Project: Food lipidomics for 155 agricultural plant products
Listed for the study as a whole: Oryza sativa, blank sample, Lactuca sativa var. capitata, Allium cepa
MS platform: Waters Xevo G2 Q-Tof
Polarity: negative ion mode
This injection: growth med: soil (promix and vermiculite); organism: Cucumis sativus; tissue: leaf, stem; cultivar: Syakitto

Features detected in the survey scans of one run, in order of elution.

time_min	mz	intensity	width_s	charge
13.43	669.4462	4.2e2	4	-
13.43	278.7382	3.6e2	3	-
13.43	210.9488	2.5e2	1	-
13.43	234.7602	2.5e2	2	-
13.44	187.8579	4.5e2	5	-
13.44	320.7151	3.0e2	2	-
13.44	221.8412	2.5e2	2	-
13.45	182.9204	3.7e2	2	-
13.46	255.8266	3.2e2	1	-
13.47	160.8440	3.1e2	3	-
13.47	195.8087	2.1e2	2	-
13.47	322.7095	2.1e2	2	-
13.48	219.8470	5.4e2	3	-
13.48	199.8044	3.5e2	5	-
13.48	234.7591	2.8e2	2	-
13.48	160.8395	2.0e2	4	-
13.48	206.9727	2.0e2	4	-
13.48	180.8391	7.6e2	7	-
13.49	134.0375	2.2e2	2	-
13.50	195.8131	4.2e2	4	-
13.50	255.8213	2.7e2	2	-
13.50	243.8971	2.9e2	3	-
13.51	132.8674	6.6e2	3	-
13.51	176.8448	6.3e2	3	-
13.51	182.9228	3.3e2	3	-
13.51	121.0405	2.1e2	4	-
13.52	219.8436	5.2e2	1	-
13.52	243.9010	2.9e2	2	-
13.52	134.8657	5.9e2	2	-
13.52	691.4560	3.9e2	1	-
13.53	136.8615	4.3e2	2	-
13.53	341.0516	2.1e2	2	-
13.54	219.8483	7.2e2	3	-
13.54	221.8455	2.8e2	1	-
13.54	276.7413	2.6e2	3	-
13.55	144.8816	3.7e2	4	-
13.55	109.0413	5.0e2	4	-
13.56	107.0239	2.8e2	1	-
13.57	197.8089	6.9e2	7	-
13.57	255.8270	2.3e2	2	-
13.57	134.8629	3.9e2	2	-
13.57	243.8983	3.0e2	2	-
13.57	322.7168	2.6e2	2	-
13.57	199.8112	2.1e2	6	-
13.57	280.7368	1.9e2	4	-
13.57	180.9206	5.2e2	4	-
13.58	160.8423	3.3e2	3	-
13.58	243.9048	2.2e2	3	-
13.58	143.8658	2.2e2	3	-
13.58	195.8140	3.4e2	3	-
13.59	189.8586	4.1e2	4	-
13.60	214.8811	3.1e2	1	-
13.60	168.8837	3.0e2	3	-
13.60	148.0505	2.3e2	1	-
13.61	176.8450	7.0e2	2	-
13.61	320.7203	2.9e2	5	-
13.61	121.0415	2.1e2	2	-
13.61	276.7445	2.0e2	4	-
13.62	221.8476	4.3e2	2	-
13.62	255.8229	3.0e2	3	-
13.62	180.8414	6.1e2	5	-
13.62	219.8480	6.3e2	4	-
13.62	257.8205	3.9e2	3	-
13.62	669.4517	2.4e2	2	-
13.63	210.9483	3.0e2	2	-
13.63	324.7126	2.9e2	2	-
13.63	141.8693	2.1e2	2	-
13.64	320.7183	3.9e2	2	-
13.64	263.8883	2.0e2	2	-
13.65	180.9252	6.9e2	2	-
13.65	148.0539	4.4e2	2	-
13.65	136.8621	2.8e2	2	-
13.65	197.8100	6.5e2	2	-
13.65	182.9220	4.4e2	4	-
13.66	187.8604	4.9e2	5	-
13.66	276.7416	3.5e2	2	-
13.66	671.4575	3.0e2	3	-
13.66	141.8641	2.1e2	1	-
13.66	162.8419	2.0e2	3	-
13.67	255.8207	2.5e2	1	-
13.67	257.8201	2.5e2	1	-
13.67	134.0329	2.3e2	2	-
13.67	146.9369	1.9e2	1	-
13.67	214.8827	2.4e2	2	-
13.68	134.0367	2.1e2	4	-
13.68	142.8779	1.9e2	2	-
13.68	134.8656	7.9e2	3	-
13.68	199.8056	4.2e2	4	-
13.68	210.9505	2.8e2	4	-
13.69	324.7129	5.3e2	2	-
13.70	137.0101	2.6e2	3	-
13.70	252.9976	2.0e2	2	-
13.70	107.0265	2.6e2	3	-
13.71	144.8825	2.3e2	4	-
13.72	219.8487	7.6e2	6	-
13.72	132.8659	4.8e2	4	-
13.73	180.9216	5.0e2	2	-
13.73	187.8631	3.6e2	2	-
13.73	124.0517	2.6e2	2	-
13.74	132.8697	5.4e2	4	-
13.74	182.9209	3.6e2	1	-
13.75	257.8208	4.2e2	2	-
13.75	134.8637	6.9e2	3	-
13.75	197.8117	5.3e2	2	-
13.75	222.8343	2.1e2	2	-
13.77	168.8880	2.6e2	3	-
13.77	107.0240	2.4e2	3	-
13.77	178.9761	4.1e2	1	-
13.77	206.9714	2.5e2	2	-
13.77	187.8560	3.8e2	3	-
13.77	132.8662	3.5e2	2	-
13.77	144.8808	2.3e2	2	-
13.78	276.7406	2.6e2	2	-
13.78	669.4491	3.8e2	2	-
13.79	109.0428	5.9e2	4	-
13.79	160.8447	4.3e2	1	-
13.79	320.7215	3.5e2	3	-
13.79	195.9060	2.3e2	2	-
13.80	189.8583	5.1e2	3	-
13.80	178.9803	3.0e2	2	-
13.80	322.7168	2.8e2	2	-
13.80	180.9271	4.8e2	1	-
13.80	197.8048	3.4e2	2	-
13.80	160.8398	3.0e2	2	-
13.81	134.8674	5.9e2	1	-
13.81	195.8104	4.6e2	7	-
13.81	243.9048	2.5e2	5	-
13.82	199.8047	2.4e2	4	-
13.82	219.8461	6.7e2	4	-
13.83	187.8601	4.6e2	7	-
13.83	124.0551	2.1e2	6	-
13.84	132.8671	4.8e2	9	-
13.84	223.8377	3.2e2	1	-
13.84	100.9328	3.3e2	2	-
13.85	261.8938	3.5e2	2	-
13.86	187.8631	3.3e2	3	-
13.86	210.9514	2.8e2	2	-
13.86	160.8435	4.6e2	5	-
13.86	141.8696	3.2e2	2	-
13.86	144.8829	2.1e2	4	-
13.86	137.0087	2.0e2	1	-
13.86	255.8222	2.5e2	3	-
13.87	162.8379	4.3e2	3	-
13.87	322.7150	3.2e2	6	-
13.87	245.8973	3.1e2	3	-
13.87	214.8804	2.8e2	3	-
13.87	107.0254	1.9e2	2	-
13.87	121.0398	4.4e2	2	-
13.87	136.8606	2.3e2	2	-
13.87	341.9135	2.0e2	2	-
13.88	320.7115	2.7e2	7	-
13.88	341.0492	2.5e2	1	-
13.88	106.0411	2.4e2	2	-
13.89	134.0352	2.8e2	2	-
13.89	146.9660	2.0e2	2	-
13.89	132.8697	4.9e2	4	-
13.89	232.7636	2.1e2	1	-
13.90	180.9220	3.2e2	4	-
13.90	221.8455	4.1e2	6	-
13.90	199.8073	2.4e2	2	-
13.91	162.8430	3.4e2	3	-
13.91	243.9003	3.2e2	2	-
13.91	182.9196	3.0e2	4	-
13.91	121.0430	2.7e2	2	-
13.91	134.8656	3.6e2	2	-
13.92	136.0499	2.2e2	3	-
13.92	183.0125	3.1e2	1	-
13.92	256.9516	2.8e2	2	-
13.93	219.8441	5.1e2	4	-
13.93	182.9218	3.5e2	1	-
13.94	221.8417	4.3e2	3	-
13.94	210.9524	3.7e2	4	-
13.94	107.0238	3.1e2	2	-
13.94	318.7127	2.4e2	2	-
13.94	160.8393	2.8e2	2	-
13.94	168.8869	2.4e2	3	-
13.95	320.7146	1.9e2	2	-
13.96	214.8833	3.8e2	1	-
13.96	137.0101	2.9e2	1	-
13.97	210.9481	3.6e2	1	-
13.97	109.0432	6.2e2	3	-
13.97	160.8441	2.4e2	2	-
13.98	162.8368	2.4e2	3	-
13.98	182.9233	2.0e2	1	-
13.98	671.4535	1.9e2	3	-
13.99	318.7209	4.1e2	2	-
13.99	320.7201	2.0e2	3	-
13.99	189.8596	4.5e2	3	-
13.99	107.0259	3.4e2	2	-
13.99	257.8221	2.2e2	2	-
14.00	322.7155	4.5e2	1	-
14.00	144.8817	3.9e2	2	-
14.00	221.8412	3.9e2	1	-
14.00	199.8049	3.2e2	6	-
14.00	106.0431	2.2e2	2	-
14.01	100.9331	2.8e2	2	-
14.01	199.8078	4.5e2	2	-
14.01	180.9251	3.8e2	2	-
14.01	148.0513	3.3e2	3	-
14.01	168.8892	3.0e2	3	-
14.02	255.8212	4.5e2	6	-
14.03	671.4686	2.5e2	1	-
14.03	255.8283	3.9e2	3	-
14.03	320.7151	3.3e2	2	-
14.04	324.7105	2.0e2	1	-
14.04	160.8443	3.1e2	2	-
14.04	322.7199	6.1e2	1	-
14.04	221.8431	5.1e2	3	-
14.04	224.8319	2.4e2	1	-
14.06	197.8078	6.3e2	7	-
14.06	134.8654	5.8e2	4	-
14.06	144.0206	3.4e2	1	-
14.06	123.0552	2.5e2	2	-
14.06	341.0524	2.5e2	2	-
14.06	261.8922	4.0e2	5	-
14.06	143.8660	2.2e2	2	-
14.06	214.8767	2.9e2	2	-
14.06	121.0462	2.7e2	2	-
14.07	320.7186	2.8e2	3	-
14.07	206.9717	2.6e2	4	-
14.07	120.0573	2.0e2	1	-
14.07	189.8600	2.8e2	3	-
14.08	136.8612	2.1e2	2	-
14.09	210.9500	4.4e2	2	-
14.09	168.8900	2.8e2	2	-
14.09	148.0487	2.1e2	2	-
14.10	187.8598	3.8e2	3	-
14.10	322.7135	3.5e2	2	-
14.10	160.8400	3.2e2	2	-
14.11	121.0397	3.2e2	3	-
14.11	243.8987	3.2e2	2	-
14.11	305.9371	2.2e2	2	-
14.11	199.8023	5.2e2	2	-
14.11	134.8655	4.1e2	2	-
14.11	168.8871	2.5e2	2	-
14.13	243.9023	3.2e2	2	-
14.13	137.0083	2.5e2	6	-
14.13	278.7418	2.4e2	2	-
14.13	144.0575	2.4e2	1	-
14.13	132.8713	2.2e2	3	-
14.13	322.7078	2.1e2	3	-
14.14	221.8465	4.5e2	2	-
14.14	162.8405	3.3e2	1	-
14.14	100.9332	2.9e2	3	-
14.14	189.8548	2.4e2	2	-
14.14	125.8758	2.2e2	5	-
14.14	160.8431	4.0e2	2	-
14.14	199.8081	3.7e2	2	-
14.14	141.8679	3.2e2	3	-
14.14	144.8840	4.1e2	2	-
14.15	197.8118	4.1e2	4	-
14.15	189.8594	4.0e2	1	-
14.16	134.8647	3.2e2	2	-
14.16	180.9239	3.4e2	4	-
14.17	195.8082	3.7e2	2	-
14.17	199.8023	3.4e2	2	-
14.17	122.0353	3.2e2	2	-
14.18	180.8397	6.9e2	12	-
14.18	132.8670	4.8e2	4	-
14.18	189.8564	2.7e2	2	-
14.19	160.8384	3.1e2	2	-
14.19	257.8155	2.4e2	5	-
14.19	214.8838	2.4e2	3	-
14.19	199.8054	4.2e2	3	-
14.22	187.8601	4.7e2	8	-
14.22	320.7111	2.8e2	2	-
14.22	100.9322	2.1e2	2	-
14.22	168.8877	2.0e2	3	-
14.22	109.0412	6.4e2	12	-
14.22	257.8237	4.5e2	2	-
14.22	142.8853	3.1e2	1	-
14.23	132.8689	3.1e2	1	-
14.23	214.8798	2.9e2	2	-
14.23	206.9734	2.5e2	3	-
14.23	669.4520	2.4e2	6	-
14.23	693.4549	2.2e2	2	-
14.23	146.9647	2.2e2	1	-
14.23	182.9202	2.0e2	1	-
14.23	168.8908	2.2e2	3	-
14.25	132.8637	3.5e2	2	-
14.25	320.7234	2.4e2	2	-
14.25	137.0111	2.2e2	2	-
14.25	134.0363	2.2e2	3	-
14.26	180.8437	5.2e2	2	-
14.26	243.8987	2.9e2	2	-
14.26	320.7155	3.6e2	3	-
14.26	189.8610	3.0e2	4	-
14.26	180.9268	1.9e2	3	-
14.27	219.8499	7.4e2	3	-
14.28	221.8443	6.4e2	9	-
14.28	255.8222	5.0e2	2	-
14.28	134.8682	3.0e2	2	-
14.29	243.9022	3.1e2	2	-
14.29	134.0366	2.5e2	2	-
14.30	180.9280	2.0e2	2	-
14.30	132.8677	4.0e2	2	-
14.31	221.8403	6.6e2	2	-
14.31	206.9748	3.3e2	5	-
14.31	257.8248	2.6e2	2	-
14.31	189.8596	2.3e2	2	-
14.32	107.0262	3.0e2	2	-
14.32	136.8658	2.5e2	2	-
14.33	141.8694	2.0e2	2	-
14.33	199.8055	3.8e2	6	-
14.34	121.0370	2.2e2	3	-
14.34	219.8439	4.8e2	3	-
14.35	320.7248	5.3e2	1	-
14.35	162.8403	4.7e2	2	-
14.35	144.8837	3.0e2	2	-
14.36	322.7179	4.0e2	2	-
14.36	137.0127	2.1e2	2	-
14.36	261.8964	1.9e2	3	-
14.36	324.7105	2.6e2	1	-
14.37	199.8096	4.1e2	1	-
14.38	162.8406	5.3e2	2	-
14.38	299.0012	2.3e2	3	-
14.38	121.0412	3.7e2	1	-
14.38	180.9276	2.6e2	3	-
14.38	187.8602	2.6e2	1	-
14.39	221.8432	5.1e2	6	-
14.40	160.8421	3.2e2	5	-
14.40	341.0559	2.1e2	2	-
14.40	278.7392	2.1e2	4	-
14.40	100.9351	3.6e2	1	-
14.40	123.0578	2.3e2	4	-
14.41	255.8258	3.1e2	2	-
14.41	189.8605	2.5e2	3	-
14.41	125.8759	2.4e2	2	-
14.43	132.8682	3.1e2	2	-
14.43	148.0555	2.0e2	3	-
14.44	255.8236	2.2e2	3	-
14.44	341.0534	1.9e2	3	-
14.44	119.0248	1.9e2	2	-
14.44	160.8455	2.8e2	3	-
14.45	206.9771	2.9e2	2	-
14.45	318.7175	2.5e2	1	-
14.46	261.8888	5.9e2	1	-
14.47	168.8897	2.7e2	2	-
14.47	180.9266	2.4e2	2	-
14.47	125.8769	2.5e2	1	-
